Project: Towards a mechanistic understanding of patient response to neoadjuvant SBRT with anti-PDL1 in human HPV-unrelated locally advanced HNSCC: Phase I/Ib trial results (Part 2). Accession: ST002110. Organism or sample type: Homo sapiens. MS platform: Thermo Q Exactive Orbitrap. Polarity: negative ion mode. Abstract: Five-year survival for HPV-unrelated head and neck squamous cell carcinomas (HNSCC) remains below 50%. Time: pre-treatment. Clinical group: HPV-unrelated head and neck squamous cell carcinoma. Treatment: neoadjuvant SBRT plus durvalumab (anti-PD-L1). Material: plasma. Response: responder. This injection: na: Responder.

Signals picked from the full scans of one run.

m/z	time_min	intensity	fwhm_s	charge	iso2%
228.063	3.32	2.7e4	3	-	-
193.051	3.32	2.6e4	3	-	-
134.893	3.33	1.5e5	3	-	-
176.057	3.33	8.0e4	46	-	-
96.019	3.33	7.4e4	36	-	-
75.007	3.33	4.2e4	35	-	-
187.081	3.33	4.0e4	28	-	-
119.007	3.33	3.7e4	33	-	-
150.017	3.33	3.5e4	44	-	-
218.068	3.33	3.4e4	31	-	-
100.003	3.33	3.2e4	11	-	-
197.082	3.33	3.2e4	48	-	-
131.023	3.33	3.2e4	5	-	-
139.014	3.33	2.8e4	15	-	-
278.116	3.33	2.8e4	9	-	-
274.085	3.33	2.6e4	6	-	-
239.032	3.33	2.3e4	5	-	-
105.044	3.33	1.6e5	37	-	-
80.024	3.33	9.8e4	40	-	-
241.084	3.33	5.1e4	43	-	-
266.080	3.33	4.4e4	38	-	-
122.011	3.33	3.8e4	39	-	-
211.049	3.33	3.4e4	33	-	-
226.092	3.33	2.3e4	4	-	-
156.007	3.34	6.6e4	31	-	-
182.010	3.34	5.7e4	45	-	-
197.021	3.34	5.1e4	36	-	-
203.057	3.34	4.1e4	24	-	-
189.052	3.34	4.0e4	45	-	-
192.052	3.34	3.4e4	29	-	-
129.045	3.34	3.2e4	30	-	-
143.018	3.34	3.2e4	30	-	-
231.042	3.34	3.1e4	3	-	-
198.061	3.34	3.1e4	31	-	-
178.036	3.34	2.8e4	11	-	-
180.018	3.34	2.7e4	11	-	-
168.019	3.34	2.6e4	11	-	-
164.057	3.34	2.5e4	7	-	-
189.060	3.34	2.4e4	8	-	-
185.046	3.35	1.6e5	36	-	-
175.025	3.35	1.6e5	45	-	-
199.037	3.35	1.5e5	46	-	-
212.057	3.35	1.4e5	35	-	-
129.032	3.35	1.3e5	42	-	-
148.014	3.35	1.3e5	45	-	-
169.015	3.35	1.3e5	35	-	-
160.050	3.35	1.2e5	48	-	-
236.069	3.35	1.2e5	44	-	-
132.006	3.35	1.1e5	45	-	-
202.036	3.35	1.0e5	46	-	-
239.068	3.35	9.6e4	44	-	-
165.020	3.35	9.4e4	42	-	-
208.062	3.35	9.3e4	35	-	-
210.041	3.35	9.2e4	35	-	-
192.031	3.35	8.9e4	39	-	-
170.010	3.35	8.6e4	45	-	-
181.026	3.35	8.4e4	44	-	-
223.037	3.35	8.4e4	46	-	-
206.046	3.35	8.1e4	35	-	-
121.003	3.35	8.1e4	44	-	-
154.040	3.35	8.1e4	36	-	-
117.027	3.35	7.6e4	45	-	-
215.068	3.35	7.5e4	47	-	-
208.037	3.35	7.4e4	29	-	-
209.021	3.35	5.7e4	29	-	-
146.018	3.35	5.7e4	16	-	-
220.037	3.35	5.7e4	32	-	-
119.043	3.35	5.6e4	39	-	-
191.057	3.35	5.4e4	40	-	-
94.011	3.35	5.3e4	26	-	-
185.021	3.35	5.2e4	44	-	-
246.053	3.35	5.2e4	15	-	-
222.042	3.35	5.0e4	8	-	-
251.069	3.35	4.5e4	35	-	-
275.080	3.35	4.5e4	35	-	-
176.045	3.35	4.3e4	46	-	-
179.023	3.35	4.3e4	29	-	-
181.039	3.35	4.3e4	36	-	-
197.034	3.35	4.2e4	36	-	-
117.008	3.35	4.2e4	36	-	-
261.064	3.35	3.9e4	44	-	-
127.016	3.35	3.9e4	9	-	-
199.025	3.35	3.8e4	39	-	-
195.030	3.35	3.8e4	35	-	-
235.037	3.35	3.6e4	36	-	-
213.041	3.35	3.5e4	24	-	-
249.053	3.35	3.4e4	35	-	-
178.049	3.35	3.4e4	33	-	-
145.022	3.35	3.2e4	42	-	-
278.079	3.35	3.2e4	17	-	-
262.048	3.35	2.9e4	7	-	-
197.070	3.35	2.9e4	5	-	-
198.065	3.35	2.8e4	7	-	-
175.061	3.35	1.7e5	46	-	-
148.025	3.35	1.6e5	47	-	-
199.073	3.35	1.5e5	43	-	-
187.062	3.35	1.3e5	47	-	-
156.056	3.35	1.2e5	48	-	-
239.105	3.35	6.7e4	26	-	-
174.030	3.35	6.2e4	35	-	-
